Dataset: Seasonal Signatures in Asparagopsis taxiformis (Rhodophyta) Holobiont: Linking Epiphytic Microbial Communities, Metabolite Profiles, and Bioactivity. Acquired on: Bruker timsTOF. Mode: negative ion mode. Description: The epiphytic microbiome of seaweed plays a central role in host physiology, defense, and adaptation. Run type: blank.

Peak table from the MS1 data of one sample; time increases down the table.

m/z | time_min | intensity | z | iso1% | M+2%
523.3395 | 10.48 | 1.5e3 | - | - | -
469.2291 | 10.48 | 1.5e3 | - | - | -
556.3039 | 10.48 | 1.2e3 | - | - | -
598.5425 | 10.48 | 1.1e3 | - | - | -
539.3912 | 10.52 | 1.6e3 | - | - | -
719.8697 | 10.52 | 1.5e3 | - | - | -
553.3117 | 10.52 | 1.4e3 | - | - | -
840.4773 | 10.55 | 1.5e3 | - | - | -
720.2298 | 10.55 | 1.3e3 | - | - | -
718.7665 | 10.58 | 1.5e3 | - | - | -
732.4387 | 10.58 | 1.5e3 | - | - | -
556.2692 | 10.58 | 1.5e3 | - | - | -
733.4359 | 10.58 | 1.4e3 | - | - | -
705.4768 | 10.58 | 1.4e3 | - | - | -
615.3629 | 10.58 | 1.4e3 | - | - | -
678.2782 | 10.58 | 1.3e3 | - | - | -
718.5261 | 10.58 | 1.2e3 | - | - | -
525.3562 | 10.58 | 1.1e3 | - | - | -
779.5734 | 10.61 | 1.6e3 | - | - | -
345.2831 | 10.61 | 1.5e3 | - | - | -
618.2812 | 10.61 | 1.4e3 | - | - | -
410.2651 | 10.61 | 1.4e3 | - | - | -
633.2876 | 10.61 | 1.4e3 | - | - | -
137.8920 | 10.61 | 1.4e3 | - | - | -
673.2943 | 10.61 | 1.4e3 | - | - | -
171.1392 | 10.64 | 1.5e3 | - | - | -
599.3692 | 10.70 | 1.5e3 | - | - | -
804.5001 | 10.70 | 1.4e3 | - | - | -
670.6080 | 10.70 | 1.3e3 | - | - | -
749.5429 | 10.73 | 1.5e3 | - | - | -
489.3804 | 10.73 | 1.4e3 | - | - | -
1212.7567 | 10.73 | 1.4e3 | - | - | -
549.4221 | 10.77 | 1.3e3 | - | - | -
606.4491 | 10.77 | 1.2e3 | - | - | -
691.5210 | 10.80 | 1.5e3 | - | - | -
736.5298 | 10.80 | 1.5e3 | - | - | -
327.2730 | 10.80 | 1.3e3 | - | - | -
143.1077 | 10.83 | 1.2e3 | - | - | -
125.9000 | 10.86 | 1.3e3 | - | - | -
645.5137 | 10.88 | 1.5e3 | - | - | -
582.3585 | 10.88 | 1.5e3 | - | - | -
359.2629 | 10.88 | 1.2e3 | - | - | -
487.4021 | 10.91 | 1.1e3 | - | - | -
381.3743 | 10.93 | 1.6e3 | - | - | -
130.9927 | 10.96 | 1.5e3 | - | - | -
101.9242 | 10.96 | 1.4e3 | - | - | -
708.2495 | 10.96 | 1.3e3 | - | - | -
277.1827 | 10.96 | 1.2e3 | - | - | -
710.2637 | 10.99 | 1.5e3 | - | - | -
717.5739 | 11.02 | 1.6e3 | - | - | -
537.3516 | 11.02 | 1.5e3 | - | - | -
681.3223 | 11.05 | 1.5e3 | - | - | -
765.5566 | 11.05 | 1.4e3 | - | - | -
739.4704 | 11.05 | 1.2e3 | - | - | -
653.3579 | 11.05 | 1.2e3 | - | - | -
682.5503 | 11.08 | 1.5e3 | - | - | -
325.1847 | 11.08 | 1.5e3 | - | - | -
747.5440 | 11.08 | 1.2e3 | - | - | -
824.6469 | 11.10 | 1.6e3 | - | - | -
725.4560 | 11.10 | 1.4e3 | - | - | -
142.9442 | 11.10 | 1.3e3 | - | - | -
707.5797 | 11.12 | 1.6e3 | - | - | -
975.4462 | 11.12 | 1.5e3 | - | - | -
657.4585 | 11.12 | 1.3e3 | - | - | -
297.0478 | 11.14 | 1.5e3 | - | - | -
236.1056 | 11.17 | 1.5e3 | - | - | -
131.9446 | 11.17 | 1.5e3 | - | - | -
638.3073 | 11.21 | 1.6e3 | - | - | -
359.0147 | 11.24 | 1.4e3 | - | - | -
592.4667 | 11.31 | 1.6e3 | - | - | -
743.5509 | 11.31 | 1.2e3 | - | - | -
653.5364 | 11.33 | 1.5e3 | - | - | -
326.2702 | 11.36 | 1.6e3 | - | - | -
732.2938 | 11.36 | 1.3e3 | - | - | -
536.2945 | 11.38 | 1.4e3 | - | - | -
156.9433 | 11.59 | 1.6e3 | - | - | -
214.8590 | 11.59 | 1.5e3 | - | - | -
152.8839 | 11.59 | 1.1e3 | - | - | -
232.8460 | 11.61 | 1.4e3 | - | - | -
239.9109 | 11.64 | 1.1e3 | - | - | -
199.8973 | 11.66 | 1.5e3 | - | - | -
202.8905 | 11.66 | 1.4e3 | - | - | -
257.8465 | 11.66 | 1.4e3 | - | - | -
199.8512 | 11.68 | 1.4e3 | - | - | -
236.8614 | 11.84 | 1.5e3 | - | - | -
302.8340 | 11.84 | 1.4e3 | - | - | -
304.8582 | 11.87 | 1.5e3 | - | - | -
448.7903 | 11.91 | 1.3e3 | - | - | -
498.8200 | 11.95 | 1.6e3 | - | - | -
474.8485 | 12.03 | 1.6e3 | - | - | -
132.9234 | 12.03 | 1.5e3 | - | - | -
668.7330 | 12.03 | 1.2e3 | - | - | -
423.8182 | 12.05 | 1.5e3 | - | - | -
156.8952 | 12.07 | 1.4e3 | - | - | -
562.7689 | 12.11 | 1.6e3 | - | - | -
368.8489 | 12.11 | 1.5e3 | - | - | -
734.7363 | 12.11 | 1.1e3 | - | - | -
428.8589 | 12.13 | 1.4e3 | - | - | -
646.7862 | 12.13 | 1.4e3 | - | - | -
159.8940 | 12.17 | 1.1e3 | - | - | -
273.8836 | 12.18 | 1.4e3 | - | - | -
373.8860 | 12.22 | 1.5e3 | - | - | -
840.7000 | 12.22 | 1.3e3 | - | - | -
534.8179 | 12.23 | 1.3e3 | - | - | -
384.8594 | 12.29 | 1.1e3 | - | - | -
381.8747 | 12.34 | 1.5e3 | - | - | -
476.8368 | 12.35 | 1.6e3 | - | - | -
364.8783 | 12.35 | 1.3e3 | - | - | -
556.7981 | 12.35 | 1.2e3 | - | - | -
330.8804 | 12.51 | 1.6e3 | - | - | -
304.9016 | 12.56 | 1.2e3 | - | - | -
158.9439 | 12.58 | 1.3e3 | - | - | -
273.8838 | 12.71 | 1.4e3 | - | - | -
364.8741 | 12.80 | 1.5e3 | - | - | -
154.9475 | 12.97 | 1.6e3 | - | - | -
172.9581 | 12.97 | 1.4e3 | - | - | -
142.9963 | 12.99 | 1.5e3 | - | - | -
718.3140 | 13.01 | 1.1e3 | - | - | -
255.2332 | 13.02 | 1.4e3 | - | - | -
154.9476 | 13.30 | 1.4e3 | - | - | -
255.2331 | 13.33 | 1.5e3 | - | - | -
262.9076 | 13.47 | 1.1e3 | - | - | -
364.8740 | 13.55 | 1.5e3 | - | - | -
246.9305 | 13.57 | 1.1e3 | - | - | -
397.8602 | 13.59 | 1.6e3 | - | - | -
436.8415 | 13.59 | 1.3e3 | - | - | -
367.8829 | 13.61 | 1.5e3 | - | - | -
456.8047 | 13.62 | 1.6e3 | - | - | -
246.9428 | 13.62 | 1.5e3 | - | - | -
578.9526 | 13.70 | 1.2e3 | - | - | -
343.0635 | 13.73 | 1.6e3 | - | - | -
184.9684 | 13.73 | 1.4e3 | - | - | -
472.9880 | 13.75 | 1.4e3 | - | - | -
718.3153 | 13.77 | 1.4e3 | - | - | -
172.8433 | 13.79 | 1.3e3 | - | - | -
196.9031 | 13.79 | 1.3e3 | - | - | -
161.1003 | 13.85 | 1.6e3 | - | - | -
458.8277 | 13.86 | 1.2e3 | - | - | -
172.8429 | 13.99 | 1.5e3 | - | - | -
359.2625 | 14.16 | 1.3e3 | - | - | -
405.1556 | 14.23 | 1.3e3 | - | - | -
367.1635 | 14.26 | 1.6e3 | - | - | -
221.0673 | 14.34 | 1.6e3 | - | - | -
383.1748 | 14.34 | 1.3e3 | - | - | -
343.2677 | 14.35 | 1.5e3 | - | - | -
256.8471 | 14.39 | 1.4e3 | - | - | -
116.9623 | 14.39 | 1.4e3 | - | - | -
658.2774 | 14.39 | 1.4e3 | - | - | -
495.3672 | 14.42 | 1.2e3 | - | - | -
642.5763 | 14.44 | 1.5e3 | - | - | -
687.5773 | 14.46 | 1.2e3 | - | - | -
216.8538 | 14.49 | 1.2e3 | - | - | -
198.8949 | 14.53 | 1.2e3 | - | - | -
248.8951 | 14.79 | 1.2e3 | - | - | -
